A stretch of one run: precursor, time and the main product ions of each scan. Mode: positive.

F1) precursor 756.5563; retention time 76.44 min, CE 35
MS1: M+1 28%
strong (>30%): 348.1805 436.4713 482.2799 534.0756 536.7586 539.5630 566.9219 572.4141 652.2424 671.0663 673.4927 724.1694 724.8333 738.3699 739.5798 747.6446
medium (5-30%): 333.1841 503.1413 515.0935

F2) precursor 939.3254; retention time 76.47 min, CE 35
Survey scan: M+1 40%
strong (>30%): 402.9627 549.2819 568.4445 683.9520 696.6213 741.4841 769.0081 809.3795 819.4004 879.2847 902.7147 921.6126

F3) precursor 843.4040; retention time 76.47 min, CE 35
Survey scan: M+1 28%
strong (>30%): 371.2750 713.3909
medium (5-30%): 373.3229 501.3545 519.4777 565.3304 567.3234 609.5485 695.3824 712.3782 767.4930
weak (<5%): 315.2899 329.3071 415.1697 500.7332 518.8346 521.1971 766.5624 825.6960

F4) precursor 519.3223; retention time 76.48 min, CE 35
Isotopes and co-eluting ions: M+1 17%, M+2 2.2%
strong (>30%): 185.0540 501.4344
medium (5-30%): 271.1390 433.2354
weak (<5%): 417.3618

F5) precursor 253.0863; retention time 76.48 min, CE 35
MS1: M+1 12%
strong (>30%): 151.0100
medium (5-30%): 128.9741 174.9975 176.9478 197.1814 217.2165 225.1700 235.1709 238.1714
weak (<5%): 98.9261 151.8988 167.0280 179.1248 185.1857 195.1362 206.9744 211.2618

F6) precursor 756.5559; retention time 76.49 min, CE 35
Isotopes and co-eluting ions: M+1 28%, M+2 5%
strong (>30%): 358.3943 392.2797 416.2620 452.4740 461.3008 478.3565 563.4351 564.3486 574.8182 608.3401 643.7609 658.4554 662.0850 665.6238 671.0983 695.8597 712.7770 730.6970 738.3543 739.5393 747.1773
medium (5-30%): 500.0993 614.7721

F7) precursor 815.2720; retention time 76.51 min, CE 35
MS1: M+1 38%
strong (>30%): 349.3669 553.2733 568.7878 653.4738 659.3572 677.2698 692.0447 695.1237 783.7935 796.7718 797.4193 805.5090
medium (5-30%): 393.3429 445.2381 523.5892 547.5258 575.4789 582.7525 583.3931 639.4577 649.3570 661.4819 670.6231 676.5999 731.6177 755.1089 762.2159 798.4294

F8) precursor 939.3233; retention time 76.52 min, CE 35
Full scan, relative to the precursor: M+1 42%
strong (>30%): 377.3346 587.4263 615.3328 634.9553 683.2548 701.8810 750.7957 753.5521 769.7773 778.1918 808.6668 877.6412 895.8644 920.2047 921.3527

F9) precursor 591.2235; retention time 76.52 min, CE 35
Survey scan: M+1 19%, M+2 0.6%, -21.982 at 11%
strong (>30%): 247.1460 573.4913
medium (5-30%): 203.0048 204.9961 295.2028 309.1696 327.3481 398.8493 420.0230 427.3127 441.3466 488.6844 493.3579 531.3746 534.1925 543.3093 552.9868 555.1844 572.8879 576.3405 577.8005
weak (<5%): 217.0885 240.0182 505.4509 525.9538 546.6169 571.3316 575.0912

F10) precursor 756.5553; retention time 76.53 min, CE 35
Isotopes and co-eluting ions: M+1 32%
strong (>30%): 738.5772
medium (5-30%): 380.7893 523.2918 575.7216 594.9711 607.7635 608.5673 616.3639 696.7228 700.5093 712.4954 739.3098

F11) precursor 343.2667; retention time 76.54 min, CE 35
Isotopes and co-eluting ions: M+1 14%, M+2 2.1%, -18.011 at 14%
strong (>30%): 325.3493
weak (<5%): 307.3753

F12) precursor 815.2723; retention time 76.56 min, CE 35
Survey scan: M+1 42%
strong (>30%): 412.2350 553.2596 694.3759 695.0928 761.8159 796.6285
medium (5-30%): 245.0049 419.0660 431.3670 451.2386 479.2534 521.5981 572.4963 574.1701 583.3804 641.4048 651.4663 660.0598 676.8065 677.5864 755.4044 781.1531 797.6060

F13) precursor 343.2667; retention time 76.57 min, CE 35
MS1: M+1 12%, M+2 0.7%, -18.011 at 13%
strong (>30%): 325.3532
weak (<5%): 307.2640

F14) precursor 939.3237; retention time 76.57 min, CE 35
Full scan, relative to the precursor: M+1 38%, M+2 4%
strong (>30%): 590.2883 772.4800 805.3354 875.3124 893.1891 898.9133 909.1855 921.8349

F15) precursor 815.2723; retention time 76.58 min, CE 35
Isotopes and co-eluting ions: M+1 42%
strong (>30%): 553.2209 559.1576 728.4402 797.3670 798.2678
medium (5-30%): 349.9424 436.3914 450.9310 483.4999 489.9993 613.2401 615.6429 635.3351 654.2330 660.1565 667.4548 678.2077 695.0801 696.4736 733.1962 753.6295 764.4120 772.5198 788.2902 795.8124 799.5456 807.1014

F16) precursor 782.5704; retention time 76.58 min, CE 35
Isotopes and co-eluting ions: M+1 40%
strong (>30%): 610.6576 662.9726 764.1528
medium (5-30%): 335.7078 615.9453 653.3732 662.1192 684.7768 707.2498 708.0831 732.6973 736.6573 744.3205

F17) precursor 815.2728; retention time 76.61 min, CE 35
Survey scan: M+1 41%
strong (>30%): 553.1733 694.7007 796.2812 797.4051
medium (5-30%): 241.1725 309.1736 357.1416 397.2303 462.3570 481.3937 499.2992 528.4229 540.2686 561.4114 569.3159 573.1022 574.8323 621.9934 627.3981 668.6286 677.3278 684.5450 695.3210 765.9348 767.9730 772.1534 773.5637 801.3196

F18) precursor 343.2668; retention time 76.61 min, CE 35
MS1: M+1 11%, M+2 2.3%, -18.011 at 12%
strong (>30%): 325.3804
weak (<5%): 247.2656 307.3333

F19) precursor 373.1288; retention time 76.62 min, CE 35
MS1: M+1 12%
strong (>30%): 165.0376 183.0710 187.0841 205.0506 355.3459
medium (5-30%): 133.0130 150.9252 161.0272 215.0891 327.2216 363.6538
weak (<5%): 136.9792 141.0278 177.1263 233.0602 273.3042 279.2654 281.2574 316.2334 330.2325 337.2168 345.0700

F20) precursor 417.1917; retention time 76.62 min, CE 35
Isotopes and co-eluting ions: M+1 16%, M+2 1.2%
strong (>30%): 227.2149 241.1688 333.1855 357.1875 389.3291 399.3695
medium (5-30%): 159.0938 161.1250 170.9507 180.9349 183.0871 185.1651 195.1156 197.0692 203.1875 211.1016 223.1606 231.1007 245.1122 251.0160 265.2505 293.0868 299.2113 305.2082 319.2049 329.2185 381.3790 398.4920

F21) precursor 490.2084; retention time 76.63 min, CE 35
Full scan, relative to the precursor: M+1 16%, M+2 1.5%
strong (>30%): 372.8096 425.1778 472.5262
medium (5-30%): 147.1660 205.0358 208.1309 408.4730 418.0131 427.5222 429.9608 439.8262 442.2797 444.3537 458.2726 462.0157 467.8481 471.4218 473.8114 480.8212 481.8074 487.2611

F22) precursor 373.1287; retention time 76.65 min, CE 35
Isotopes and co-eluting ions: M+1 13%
strong (>30%): 165.0520 182.9866 187.0922 205.0564
medium (5-30%): 132.9978 150.9706 161.0397 176.9831 233.0515 327.2519 337.1119 355.3116
weak (<5%): 136.9796 140.8992 162.8285 193.0638 279.1714 313.2472 341.2605 345.2515

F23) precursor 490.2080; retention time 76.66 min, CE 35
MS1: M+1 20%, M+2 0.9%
strong (>30%): 227.1083 372.8393
medium (5-30%): 173.1956 186.0246 219.1972 283.0149 311.2138 341.1729 347.1846 352.1546 353.1335 359.1550 397.9812 401.2992 408.2516 415.6887 420.2581 424.1905 424.9946 429.9941 439.3943 440.5042 443.8888 453.3255 460.2921 469.0548 480.9398

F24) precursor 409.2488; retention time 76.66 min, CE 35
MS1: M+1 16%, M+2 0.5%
strong (>30%): 363.3231 381.2397
medium (5-30%): 349.3711 377.2461 390.6738 391.4399
weak (<5%): 265.2404 297.2685

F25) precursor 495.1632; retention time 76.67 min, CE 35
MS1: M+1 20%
strong (>30%): 395.0916
medium (5-30%): 185.0501 187.0889 205.0462 372.9643 451.3752
weak (<5%): 161.0434 165.0255 183.0474 343.2029 477.3974

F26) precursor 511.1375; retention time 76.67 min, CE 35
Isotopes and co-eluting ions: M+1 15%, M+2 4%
strong (>30%): 204.9950 372.9448 411.0129 447.5338 450.2107 465.3956 493.3395
medium (5-30%): 209.1204 253.1769 295.0574 309.3495 313.3580 342.9447 349.2418 353.3027 390.3558 407.4332 412.3401 445.1921 451.2043 452.7502 461.4822 464.5248 468.2766 475.1135 476.7170 492.4031 502.2863

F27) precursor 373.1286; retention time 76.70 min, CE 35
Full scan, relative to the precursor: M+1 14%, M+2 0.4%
strong (>30%): 165.0248 183.0003 187.0732 205.0714
medium (5-30%): 132.9928 150.9912 161.0429 233.1635 327.2823 355.2253
weak (<5%): 136.9980 141.0243 152.9306 163.1015 176.9388 279.2971 313.2863 323.1940 337.2436 341.3133

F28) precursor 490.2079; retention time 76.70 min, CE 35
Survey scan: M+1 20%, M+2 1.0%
strong (>30%): 373.1172 417.4279 425.0163
medium (5-30%): 165.1390 183.0048 185.1188 196.9754 204.9950 213.8519 237.0835 240.1874 283.2524 295.3118 327.6896 341.2616 367.1248 409.1522 429.1895 436.3822 445.7408 448.3469 457.3582 462.0380 472.4703 473.3246

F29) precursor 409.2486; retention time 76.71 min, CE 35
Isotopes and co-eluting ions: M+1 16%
strong (>30%): 363.2938 381.2310
medium (5-30%): 349.2411 377.2949 391.3583
weak (<5%): 265.2324 297.2267

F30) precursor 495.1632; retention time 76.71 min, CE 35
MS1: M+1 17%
strong (>30%): 395.1773
medium (5-30%): 185.0910 187.0298 205.0424 451.3654
weak (<5%): 161.0883 165.0397 183.0238 343.3527 372.9886 477.4239

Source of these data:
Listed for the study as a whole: Petroselinum crispum, blank sample
MS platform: LTQ-FT (Thermo Fisher Scientific)
Run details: treatment: cultivation shelf grown, 15N labeled; tissue: root; organism: Petroselinum crispum
Study: LC-MS analysis of parsley
